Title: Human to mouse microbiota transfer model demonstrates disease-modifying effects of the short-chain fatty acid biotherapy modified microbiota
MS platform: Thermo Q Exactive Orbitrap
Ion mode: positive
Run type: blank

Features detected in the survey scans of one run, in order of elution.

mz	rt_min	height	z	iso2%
144.1752	8.53	1.6e5	-	-
552.8131	8.53	1.1e5	-	-
256.1775	8.53	1.1e5	-	-
316.1384	8.53	9.9e4	-	-
546.7970	8.55	9.4e4	-	-
153.1027	8.55	8.5e4	-	-
212.1290	8.57	1.8e5	-	-
196.0974	8.57	9.8e4	-	-
212.1126	8.58	1.6e5	-	-
362.0236	8.58	1.1e5	-	-
182.0818	8.60	9.7e4	-	-
195.0659	8.61	8.7e4	-	-
968.7788	8.63	1.2e5	-	-
758.8215	8.63	8.9e4	-	-
279.2320	8.64	9.3e4	-	-
159.1132	8.64	8.5e4	-	-
170.9639	8.66	1.1e5	-	-
592.8314	8.66	9.3e4	-	-
118.0657	8.68	9.6e4	-	-
90.0552	8.68	9.4e4	-	-
179.1185	8.69	1.4e5	-	-
698.7938	8.69	8.9e4	-	-
116.1073	8.69	8.6e4	-	-
199.1085	8.71	9.3e4	-	-
330.1550	8.71	8.6e4	-	-
179.1073	8.74	1.2e5	-	-
212.1292	8.76	2.3e5	-	-
302.5658	8.76	1.5e5	-	-
198.1244	8.76	1.2e5	-	-
372.0448	8.77	2.3e5	-	-
191.1330	8.77	1.8e5	-	-
141.1083	8.77	9.1e4	-	-
212.1232	8.79	1.6e5	-	-
340.3163	8.79	1.6e5	-	-
319.8963	8.79	1.3e5	-	-
357.2836	8.79	9.6e4	-	-
130.1230	8.79	9.3e4	-	-
170.1405	8.79	8.5e4	-	-
222.0804	8.80	2.2e5	-	-
222.1588	8.80	1.9e5	-	-
292.9094	8.80	9.2e4	-	-
100.1122	8.82	1.9e5	-	-
142.0504	8.82	1.5e5	-	-
478.0090	8.82	1.1e5	-	-
237.1966	8.82	9.4e4	-	-
174.0769	8.82	9.4e4	-	-
222.0870	8.83	2.3e5	-	-
212.1125	8.83	2.1e5	-	-
285.1248	8.83	1.5e5	-	-
150.0272	8.83	1.3e5	-	-
183.0657	8.83	1.2e5	-	-
222.2039	8.83	9.3e4	-	-
498.3426	8.83	9.1e4	-	-
306.0732	8.85	3.8e5	-	-
442.2712	8.85	1.4e5	-	-
213.1788	8.85	1.2e5	-	-
685.9924	8.85	1.1e5	-	-
325.1799	8.85	1.1e5	-	-
156.1389	8.85	9.0e4	-	-
455.1864	8.87	3.6e5	1	-
166.0896	8.87	3.4e5	-	-
433.2046	8.87	3.2e5	-	-
453.4103	8.87	1.5e5	-	-
456.0279	8.87	1.1e5	-	-
229.1554	8.87	9.5e4	-	-
443.2257	8.88	4.2e5	-	-
340.3034	8.88	2.7e5	-	-
100.1120	8.88	1.8e5	-	-
412.0374	8.88	1.4e5	-	-
434.0447	8.88	1.3e5	-	-
425.2074	8.88	1.2e5	-	-
268.1174	8.88	1.0e5	-	-
219.1750	8.88	1.0e5	-	-
242.1867	8.88	9.2e4	-	-
144.9765	8.88	8.8e4	-	-
215.1229	8.88	8.6e4	-	-
465.2078	8.90	1.7e5	-	-
348.2576	8.90	1.2e5	-	-
238.1810	8.90	1.1e5	-	-
393.3131	8.90	1.0e5	-	-
372.3110	8.90	9.3e4	-	-
217.0978	8.91	4.3e5	-	-
277.7316	8.91	1.1e5	-	-
237.1799	8.91	9.4e4	-	-
296.0522	8.93	1.4e5	-	-
244.1293	8.93	9.2e4	-	-
212.0685	8.96	1.5e5	-	-
195.0661	8.96	1.0e5	-	-
199.1085	8.96	8.6e4	-	-
340.2264	8.98	2.8e5	-	-
212.0790	8.98	2.6e5	-	-
318.1306	8.98	1.9e5	-	-
290.8852	8.98	1.2e5	-	-
125.0713	8.98	1.1e5	-	-
278.1247	8.98	1.1e5	-	-
202.1188	8.98	1.0e5	-	-
209.1027	8.98	9.7e4	-	-
168.0771	8.98	9.1e4	-	-
279.2319	8.98	9.0e4	-	-
176.0923	8.98	8.8e4	-	-
